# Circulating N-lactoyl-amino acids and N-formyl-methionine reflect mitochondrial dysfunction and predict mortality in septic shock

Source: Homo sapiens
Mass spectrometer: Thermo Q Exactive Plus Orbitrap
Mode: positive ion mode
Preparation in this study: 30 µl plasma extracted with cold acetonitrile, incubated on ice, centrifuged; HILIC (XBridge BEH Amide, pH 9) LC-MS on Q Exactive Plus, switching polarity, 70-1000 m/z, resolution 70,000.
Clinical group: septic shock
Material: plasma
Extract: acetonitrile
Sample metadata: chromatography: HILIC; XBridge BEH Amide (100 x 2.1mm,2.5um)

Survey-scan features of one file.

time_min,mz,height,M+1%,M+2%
8.21,185.069,2.1e5,-,-
8.21,148.110,2.0e5,-,-
8.21,98.096,1.9e5,-,-
8.21,207.051,1.7e5,-,-
8.21,85.065,1.5e5,-,-
8.21,155.079,1.3e5,-,-
8.21,492.114,1.2e5,-,-
8.21,293.218,9.3e4,-,-
8.21,85.076,9.0e4,-,-
8.21,113.107,9.0e4,-,-
8.21,154.061,5.2e4,-,-
8.21,142.086,5.2e4,-,-
8.21,315.200,5.0e4,-,-
8.21,463.161,4.8e4,-,-
8.21,337.182,4.8e4,-,-
8.21,94.065,4.5e4,-,-
8.23,273.080,1.5e5,-,-
8.23,137.071,1.5e5,-,-
8.23,231.069,1.2e5,-,-
8.23,112.076,9.2e4,-,-
8.23,144.138,5.7e4,-,-
8.23,389.012,4.9e4,-,-
8.23,143.118,4.7e4,-,-
8.25,179.128,2.0e5,22,-
8.25,147.107,1.9e5,-,-
8.25,357.249,1.3e5,21,-
8.25,260.197,1.0e5,-,-
8.25,485.143,5.5e4,-,-
8.27,514.096,1.3e5,23,-
8.31,129.102,5.3e5,-,-
8.31,144.102,1.2e5,-,-
8.38,148.116,9.4e5,-,-
8.38,74.096,4.7e5,-,-
8.46,175.144,4.2e5,-,-
8.51,168.946,5.1e4,-,-
8.55,128.953,8.4e5,-,-
8.55,142.948,6.7e5,-,-
8.70,128.953,7.6e5,-,-
8.81,298.187,2.2e5,14,-
8.98,128.953,6.4e5,-,-
8.98,405.947,9.7e4,-,-
9.04,147.076,7.5e5,-,-
9.04,347.012,3.0e5,17,-
9.04,159.149,2.2e5,-,-
9.04,302.019,1.4e5,11,-
9.04,712.993,6.3e4,-,-
9.06,487.950,1.3e5,-,-
9.06,383.965,1.1e5,-,-
9.06,368.994,1.0e5,-,-
9.06,471.976,6.1e4,-,-
9.06,363.036,5.3e4,-,-
9.09,344.014,1.8e5,11,-
9.11,133.061,5.3e4,-,-
9.15,331.054,1.5e5,12,-
9.15,89.035,8.9e4,-,-
9.15,99.067,7.0e4,-,-
9.17,367.991,8.3e5,-,-
9.17,235.092,6.7e5,9,-
9.17,128.953,6.1e5,-,-
9.17,389.973,3.8e5,12,-
9.17,465.968,1.8e5,13,-
9.17,443.986,1.3e5,17,-
9.17,214.032,9.2e4,-,-
9.17,324.001,8.0e4,-,-
9.17,509.932,6.4e4,-,-
9.17,734.975,5.0e4,-,-
9.32,122.081,1.0e6,-,-
9.32,365.996,5.3e4,-,-
9.62,147.113,8.4e5,-,-
10.10,147.113,6.5e5,-,-
10.10,142.948,6.4e5,-,-
10.27,175.119,7.1e5,-,-
10.32,128.953,7.0e5,-,-
10.32,142.948,6.8e5,-,-
10.32,158.922,8.3e4,-,-
10.32,236.899,5.1e4,-,-
10.40,147.113,5.6e5,-,-
10.42,175.119,6.3e5,-,-
10.62,122.081,8.8e5,-,-
10.62,142.948,6.8e5,-,-
10.62,147.113,5.4e5,-,-
10.62,340.884,4.5e4,-,-
10.69,242.907,7.3e4,-,-
10.71,88.076,8.9e5,-,-
10.95,122.081,7.3e5,-,-
11.10,122.081,8.1e5,-,-
11.10,142.948,6.2e5,-,-
11.12,300.892,7.9e4,-,-
11.19,220.925,2.7e5,-,-
11.19,298.903,4.7e4,-,-
11.25,88.076,9.4e5,-,-
11.25,118.123,5.3e5,-,-
11.43,88.076,9.5e5,-,-
11.52,142.948,6.0e5,-,-
11.67,122.081,7.8e5,-,-
11.67,156.077,7.0e5,-,-
11.67,128.953,4.5e5,-,-
11.89,142.948,5.2e5,-,-
11.89,114.066,1.0e5,-,-
12.08,74.096,5.7e5,-,-
12.10,188.176,4.8e4,-,-
12.24,88.076,1.0e6,-,-
12.26,304.248,5.3e4,-,-
12.28,114.066,9.4e4,-,-
12.61,114.066,9.8e4,-,-
12.63,215.016,3.3e5,-,-
12.63,146.118,6.1e4,-,-
12.80,156.077,4.5e5,-,-
12.84,198.943,1.2e5,-,-
12.84,114.066,9.8e4,-,-
13.08,234.906,7.2e4,-,-
13.17,278.954,9.8e4,-,-
13.17,203.052,8.0e4,-,-
13.30,118.068,4.4e4,-,-
13.35,210.061,5.6e4,-,-
13.37,214.089,2.7e5,13,-
13.37,114.066,1.0e5,-,-
13.37,99.044,4.8e4,-,-
13.39,106.068,6.3e4,-,-
13.45,127.075,4.7e4,-,-
13.45,137.132,4.7e4,-,-
13.48,180.087,5.5e4,-,-
13.50,103.050,5.9e4,-,-
13.50,253.951,5.1e4,-,-
13.58,176.961,1.6e5,-,-
13.58,156.978,6.5e4,-,-
13.67,119.086,2.0e5,-,-
13.67,114.066,9.8e4,-,-
13.67,144.066,7.3e4,-,-
13.67,168.998,5.1e4,-,-
13.69,224.965,7.9e4,-,-
13.69,127.075,4.9e4,-,-
13.74,135.080,2.0e5,-,-
13.76,173.985,5.1e5,-,-
13.76,197.001,5.0e5,-,-
13.76,118.050,1.5e5,-,-
13.76,196.951,1.2e5,-,-
13.76,153.979,1.0e5,-,-
13.76,274.932,1.0e5,-,-
13.76,290.905,7.1e4,-,-
13.76,108.044,6.8e4,-,-
13.76,101.060,5.1e4,-,-
13.78,88.039,1.1e5,-,-
13.78,98.060,9.6e4,-,-
13.80,97.065,4.7e4,-,-
13.87,104.071,3.5e5,-,-
13.87,161.024,2.1e5,-,-
13.87,98.975,1.0e5,-,-
13.87,210.988,4.9e4,-,-
13.87,146.081,4.8e4,-,-
13.89,254.975,2.5e5,-,-
13.89,114.055,1.5e5,-,-
13.89,263.056,1.1e5,-,-
13.89,199.001,4.5e4,-,-
13.98,90.055,1.5e5,-,-
13.98,127.075,5.4e4,-,-
14.02,96.044,1.6e5,-,-
14.02,136.076,1.4e5,-,-
14.02,122.060,1.4e5,-,-
14.02,107.070,4.9e4,-,-
14.04,208.991,7.0e5,-,-
14.04,84.044,6.1e5,-,-
14.04,88.058,2.7e5,-,-
14.04,90.091,2.2e5,-,-
14.04,159.113,1.9e5,-,-
14.04,131.118,1.8e5,-,-
14.04,124.039,1.4e5,10,-
14.04,100.039,1.2e5,-,-
14.04,126.055,1.1e5,-,-
14.04,114.066,1.0e5,-,-
14.04,76.039,5.5e4,-,-
14.04,152.071,5.5e4,-,-
14.04,81.070,5.3e4,-,-
14.04,501.198,4.5e4,-,-
14.06,79.021,7.4e4,-,-
14.06,240.998,6.4e4,-,-
14.06,113.060,5.4e4,-,-
14.08,239.001,9.4e5,-,-
14.08,195.088,2.0e5,11,-
14.08,199.009,8.7e4,-,-
14.08,240.000,8.7e4,17,-
14.08,174.972,7.6e4,-,-
14.08,209.990,7.2e4,-,-
14.11,317.172,5.4e4,-,-
14.15,295.190,1.2e5,-,-
14.15,154.061,4.4e4,-,-
14.17,337.142,1.9e5,-,-
14.17,231.066,1.9e5,-,-
14.17,189.058,1.7e5,-,-
14.17,191.073,1.6e5,-,-
14.17,318.939,1.6e5,19,11
14.17,313.983,1.5e5,-,-
14.17,382.200,8.5e4,21,-
14.17,243.134,7.5e4,-,-
14.17,165.021,6.7e4,-,-
14.17,259.061,6.4e4,-,-
14.17,167.037,6.0e4,-,-
14.17,250.988,4.5e4,-,-
14.19,315.080,5.0e5,12,-
14.19,194.118,3.3e5,14,-
14.19,229.050,2.6e5,7,-
14.19,293.098,1.1e5,25,-
14.19,134.118,1.0e5,-,-
14.19,140.002,8.9e4,-,-
14.19,235.092,8.8e4,-,-
14.19,93.021,7.0e4,-,-
14.19,409.200,6.9e4,-,-
14.19,182.081,5.5e4,-,-
14.19,127.075,4.9e4,-,-
14.19,334.137,4.9e4,-,-
14.21,155.070,7.3e4,-,-
14.21,172.097,6.7e4,-,-
14.21,299.258,6.4e4,-,-
14.21,185.081,6.3e4,-,-
14.21,338.163,6.0e4,-,-
14.21,95.086,5.9e4,-,-
14.24,217.107,9.9e4,-,-
14.24,155.107,4.5e4,-,-
14.26,172.133,9.2e4,-,-
14.26,108.056,5.8e4,-,-
14.26,109.101,5.7e4,-,-
14.26,223.063,5.3e4,-,-
14.28,276.196,8.7e5,17,-
14.28,339.264,2.0e5,18,-
14.28,220.133,5.2e4,-,-
14.30,120.056,2.1e5,-,-
14.30,137.071,2.0e5,10,-
14.30,327.008,1.2e5,-,-
14.30,136.062,1.2e5,-,-
14.30,329.005,1.1e5,-,-
14.30,316.188,9.1e4,-,-
14.30,214.180,8.3e4,-,-
14.30,200.164,6.5e4,-,-
14.30,288.004,6.4e4,-,-
14.30,399.250,6.4e4,-,-
14.30,143.118,5.7e4,-,-
14.30,149.082,5.0e4,-,-
14.32,228.196,2.0e5,15,-
14.32,134.071,1.0e5,-,-
14.32,174.077,8.4e4,-,-
14.32,158.154,5.3e4,-,-
14.32,473.265,4.8e4,-,-
14.34,149.023,4.0e5,8,-
14.34,91.054,1.7e5,-,-
14.34,279.159,1.6e5,17,-
14.34,415.211,9.3e4,-,-
14.34,288.253,8.6e4,-,-
14.34,432.238,6.0e4,30,-
14.34,258.243,5.7e4,-,-
14.37,290.269,6.3e5,17,-
14.37,313.143,3.5e5,21,-
14.37,205.086,1.1e5,-,-
14.37,262.238,9.7e4,-,-
14.37,358.201,7.0e4,-,-
14.37,228.232,4.5e4,-,-
14.39,331.045,2.3e5,11,-
14.39,353.027,9.2e4,-,-
14.39,256.263,6.6e4,-,-
14.39,282.279,6.5e4,-,-
14.39,318.300,5.3e4,-,-
14.41,144.927,8.0e4,-,-
14.43,188.176,7.6e4,-,-
14.45,125.107,1.2e5,-,-
14.45,142.123,9.9e4,-,-
14.48,128.953,2.5e5,-,-
14.48,258.279,8.9e4,-,-
14.50,122.096,7.0e5,9,-
14.54,274.274,7.6e4,-,-
14.56,246.243,1.8e5,13,-
14.56,430.161,1.0e5,-,-
14.58,278.903,5.4e4,-,-
14.63,139.123,8.1e4,-,-
14.63,181.028,6.9e4,-,-
14.65,339.038,9.3e4,-,-
14.65,315.067,6.4e4,-,-
14.65,263.038,6.1e4,-,-
14.69,317.056,2.6e5,11,-
14.69,281.048,1.7e5,-,-
14.69,304.300,1.6e5,23,-
14.69,346.310,8.6e4,-,-
14.69,396.916,8.6e4,22,-
14.69,219.174,4.5e4,-,-
14.71,348.326,1.0e5,26,-
14.71,224.095,9.9e4,-,-
14.71,330.098,6.6e4,-,-
14.71,261.076,5.9e4,-,-
14.74,230.248,3.0e5,14,-
14.74,270.279,4.5e4,-,-
14.80,202.216,1.1e5,-,-
14.84,391.960,7.7e4,-,-
14.91,408.179,5.3e4,-,-
14.93,191.154,1.4e5,-,-
14.95,75.055,5.1e5,-,-
14.95,359.124,2.2e5,-,-
14.95,386.124,1.0e5,-,-
14.95,165.139,6.8e4,-,-
14.95,278.106,4.7e4,-,-
14.95,310.131,4.6e4,-,-
14.95,375.098,4.5e4,-,-
14.97,289.071,9.7e4,-,-
14.97,360.985,5.9e4,-,-
14.97,275.094,5.6e4,-,-
15.00,266.105,7.5e4,-,-
15.00,288.087,7.3e4,-,-
15.02,177.139,1.8e5,12,-
15.02,400.887,5.5e4,25,-
15.04,74.096,7.2e5,5,-
15.04,118.123,6.2e5,-,-
15.04,120.081,2.4e5,8,-
15.04,137.107,2.2e5,10,-
15.13,122.081,8.0e5,-,-
15.15,118.123,6.3e5,7,-
15.15,322.910,7.1e4,-,-
15.15,136.112,4.6e4,-,-
15.24,700.627,6.2e4,-,-
15.26,144.982,2.6e5,5,45
15.35,81.045,1.6e5,-,-
15.39,173.069,4.6e4,-,-
15.41,100.112,5.2e5,-,-
15.41,83.060,3.2e5,-,-
15.41,80.948,7.2e4,-,-
15.41,782.569,4.5e4,47,-
15.46,99.068,5.6e5,-,-
15.48,115.086,9.0e5,-,-
15.48,154.097,7.7e5,-,-
15.48,100.050,7.2e5,-,-
15.48,127.086,6.2e5,-,-
15.48,89.071,4.6e5,-,-
15.48,90.055,4.2e5,-,-
